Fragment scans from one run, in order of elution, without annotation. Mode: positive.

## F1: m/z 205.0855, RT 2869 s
132.0110 44
140.1131 53
163.9681 83
184.0725 100
205.0887 96

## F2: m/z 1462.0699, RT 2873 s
730.7607 97
731.7002 100
732.6615 22
744.6907 13
745.7180 16
746.7113 3
816.8358 1
913.7612 4
914.7440 7
915.7712 2
1402.2509 4
1403.2543 2

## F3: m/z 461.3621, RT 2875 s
83.1174 9
141.1118 78
142.0508 2
149.0746 9
155.1769 50
167.1662 2
286.7182 2
287.7362 3
289.1470 100
289.7641 2
301.6913 3
303.1789 82
307.1983 36
307.8681 2
321.2627 29
401.3842 2
403.1583 1
405.4994 2
415.4412 2
425.3508 1
443.3911 15
444.4599 4

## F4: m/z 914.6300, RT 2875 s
290.2279 8
308.1241 16
615.9095 6
623.8807 6
627.7883 14
659.9548 5
674.7462 14
679.6181 19
728.7229 8
729.7389 49
731.8169 40
745.7324 7
762.7433 7
783.6384 13
817.9210 8
825.6969 6
837.6907 5
854.8262 13
855.9012 11
856.8070 56
882.8416 6
896.7750 100

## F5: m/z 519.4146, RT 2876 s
209.1268 2
221.2189 6
223.1316 4
253.2467 2
262.3120 12
263.3024 12
281.2955 3
295.3030 2
337.3443 2
355.2625 5
356.2304 2
357.1107 10
431.2739 8
445.4670 3
459.5478 5
461.4286 6
463.4879 3
477.5575 11
483.5879 7
501.5779 100
502.4600 14
510.8181 3

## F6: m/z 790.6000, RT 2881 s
184.0199 23
185.0192 2
399.3206 4
520.3849 5
578.6675 3
591.4849 3
603.6589 4
604.7623 3
605.6647 100
606.4995 4
607.6780 3
621.5514 18
649.5690 50
650.5688 3
690.2751 3
705.6110 7
730.6058 4
731.6514 20
732.6843 49
758.6792 4
772.6399 40
773.7262 9

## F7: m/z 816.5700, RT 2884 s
184.1089 100
185.1409 9
456.3669 9
578.7544 10
579.7657 18
629.6406 7
631.6356 53
633.4138 16
675.6619 6
693.7079 6
704.8112 5
718.6937 8
730.6691 9
731.6687 61
756.7148 8
757.6941 15
758.6506 12
773.6649 5
780.8510 5
784.9177 8
798.7542 61
799.7727 33

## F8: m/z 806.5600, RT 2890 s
184.0535 100
185.0824 23
186.0635 8
385.4015 1
495.4962 1
552.6324 1
565.3911 3
566.3817 4
589.6128 2
611.8232 2
665.7302 6
747.4698 2
788.6882 17
789.5642 1

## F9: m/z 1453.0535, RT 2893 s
470.4493 11
719.8561 18
720.8567 70
721.8387 36
722.7385 29
727.7987 12
730.7584 35
731.7001 100
732.7421 77
733.7435 73
734.7258 30
735.8110 13
746.8343 12
752.7817 41
819.6875 9
855.0068 10
914.9849 15
915.8755 18
916.7388 17
997.1730 11
1393.2687 24
1436.1239 9

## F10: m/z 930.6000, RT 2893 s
323.3454 11
348.0636 9
361.4243 7
583.6013 8
603.4399 11
623.7272 15
625.4949 11
627.5623 7
651.6819 11
690.4784 18
729.7478 9
731.7278 31
744.7386 14
788.6997 10
789.4750 9
817.7645 13
832.8058 13
855.7185 35
870.8065 44
872.6415 17
912.6857 100
913.7168 17

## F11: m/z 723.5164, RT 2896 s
105.9504 2
106.9337 2
114.1370 2
184.0732 100
185.0769 39
186.0774 43
187.0806 10
204.0058 3
233.7338 2
336.7026 2
350.8904 2
371.4471 2
387.7193 2
398.7755 2
407.2894 2
434.3570 2
499.8996 3
527.2762 2
540.4724 4
551.4807 3
618.7133 2

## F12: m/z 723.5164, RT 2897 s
175.1264 7
184.1305 100
185.1279 36
186.1862 44
187.1601 23
202.0155 4
348.3382 6
482.5461 4
572.9533 5
595.8744 5
597.6997 20
623.4320 4
626.6686 9
647.7982 12
664.6355 45
665.7682 20
679.5757 14
681.7240 5
704.6989 6
705.7527 45
706.6992 48
714.7981 13

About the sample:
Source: Mus musculus; MERS coronavirus
Instrument: LTQ Orbitrap Velos
Study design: Lipidomics of lungs from hDPP4 transgenic mice infected with mouse-adapted icMERS-CoV at two doses, compared with mock-infected controls, sampled on days 2, 4 and 7. The study is part of a multi-omics compendium of host responses to viral infection.
Sample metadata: method: lipidomics LC-MS/MS positive mode, LTQ Orbitrap Velos, HSS T3; treatment: icMERS-CoV MA1 infection, 5x10^6 pfu; material: lung; strain: C57BL/6J-hDPP4; dose: 5x10^6 pfu; time: day 7
Data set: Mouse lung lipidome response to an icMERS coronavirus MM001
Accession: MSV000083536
